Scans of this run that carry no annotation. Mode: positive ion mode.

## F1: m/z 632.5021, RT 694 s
-----
123.040;1
137.059;1
181.081;1
197.077;1
329.159;1
629.549;1
632.502;100
-----

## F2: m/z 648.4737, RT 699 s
-----
123.042;22
137.054;14
181.081;21
195.063;9
195.101;10
197.079;13
211.094;10
237.109;17
255.119;9
263.120;10
267.117;11
269.135;8
277.143;8
293.135;11
295.152;15
311.150;8
321.173;9
329.164;8
335.185;12
343.168;8
349.202;9
351.175;15
361.230;10
363.178;8
381.189;8
645.322;8
645.433;11
648.474;100
-----

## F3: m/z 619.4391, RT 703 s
-----
121.062;1
123.042;2
137.057;2
139.074;1
195.097;1
197.077;2
205.082;1
209.079;2
211.098;1
237.107;2
239.094;1
245.076;1
255.120;2
271.120;1
283.115;1
291.152;1
295.154;1
307.147;1
311.151;1
313.109;1
329.160;1
357.146;1
540.012;1
617.288;1
617.352;2
617.434;3
617.552;1
619.439;100
-----

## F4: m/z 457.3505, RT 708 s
-----
80.949;1
103.014;1
121.062;2
123.042;4
137.058;5
165.051;3
179.071;2
181.081;3
183.063;2
194.087;1
195.098;2
209.080;1
211.092;2
235.096;1
239.094;1
251.131;1
255.121;1
267.121;2
269.136;3
295.114;1
295.152;2
311.139;2
323.150;2
325.166;2
455.219;1
455.283;1
455.341;1
457.351;100
-----

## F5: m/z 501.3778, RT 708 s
-----
121.063;3
123.042;4
137.057;2
163.073;2
175.034;1
179.068;1
181.084;3
195.097;3
197.079;3
209.079;2
211.099;1
223.095;2
235.129;2
237.110;4
251.132;1
255.119;2
263.129;1
271.115;1
281.136;1
293.177;1
295.151;1
305.156;1
311.149;1
321.162;1
369.192;2
499.263;1
499.371;2
501.378;100
-----

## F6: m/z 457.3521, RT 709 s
-----
123.042;5
137.058;2
164.080;1
165.053;2
180.080;1
181.084;3
183.066;2
195.100;2
197.081;2
209.075;1
211.093;1
223.094;1
237.108;3
255.125;2
267.116;3
269.140;1
295.157;2
311.148;1
325.159;2
423.195;2
455.234;2
455.270;2
455.344;1
457.352;100
-----

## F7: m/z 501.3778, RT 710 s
-----
121.062;2
123.040;4
124.048;1
125.021;1
175.030;1
181.083;3
182.086;2
193.086;1
195.101;2
197.078;3
209.076;2
221.083;1
221.115;1
223.094;2
237.112;1
239.090;2
253.142;1
279.157;1
293.174;1
295.148;2
305.155;1
310.174;1
311.146;3
369.195;1
499.258;1
499.293;3
499.362;2
501.379;100
-----

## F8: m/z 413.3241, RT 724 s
-----
121.068;2
123.043;5
137.058;2
139.076;2
161.096;2
163.071;2
165.055;2
177.089;2
179.103;3
181.081;4
197.079;2
209.077;5
210.084;2
211.092;2
224.099;2
225.111;2
251.092;3
255.120;3
279.159;3
283.115;2
311.188;2
411.198;3
411.297;2
413.324;100
-----

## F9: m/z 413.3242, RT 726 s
-----
121.063;2
123.042;10
153.055;2
179.068;3
181.082;2
197.076;2
207.093;2
209.078;8
211.096;2
223.091;5
224.093;2
225.069;2
251.092;2
255.121;2
267.123;2
411.162;2
413.325;100
-----

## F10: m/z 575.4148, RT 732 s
-----
123.042;2
137.056;1
175.034;1
181.083;3
193.082;1
195.101;2
197.077;1
205.046;1
209.078;1
251.127;1
253.142;3
256.121;1
265.141;1
279.123;1
293.137;1
293.178;1
295.155;1
333.169;1
335.184;1
351.177;1
363.182;1
403.190;1
517.362;1
573.298;1
573.349;1
573.398;2
573.452;2
575.415;100
-----

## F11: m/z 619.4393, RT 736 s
-----
123.042;4
124.049;1
137.064;1
138.066;3
181.085;2
193.082;2
207.102;2
209.079;2
211.096;1
226.955;1
235.095;2
235.134;2
255.118;2
269.135;1
291.125;1
294.279;2
305.140;1
307.150;1
329.159;1
347.156;1
375.177;1
540.007;2
616.495;2
617.325;2
617.447;2
619.439;100
-----

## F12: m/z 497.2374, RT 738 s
-----
90.976;67
123.039;23
124.045;14
137.058;20
158.964;100
177.089;14
179.068;15
179.105;13
181.085;27
193.084;25
195.100;14
209.078;25
223.098;26
226.952;55
235.132;25
237.110;37
250.116;20
255.116;18
267.118;15
277.143;18
295.151;16
305.130;13
307.157;22
325.164;15
369.190;15
423.197;15
494.781;13
495.257;17
-----

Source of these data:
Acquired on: maXis
Material: synthetic N-acyl amide mixture from C16:1 fatty acid
Run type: standard
Method: LC-MS/MS positive mode, maXis Q-ToF
Data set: Synthetic mixtures of acyl amides
Keywords: acyl amides, lipid
Repository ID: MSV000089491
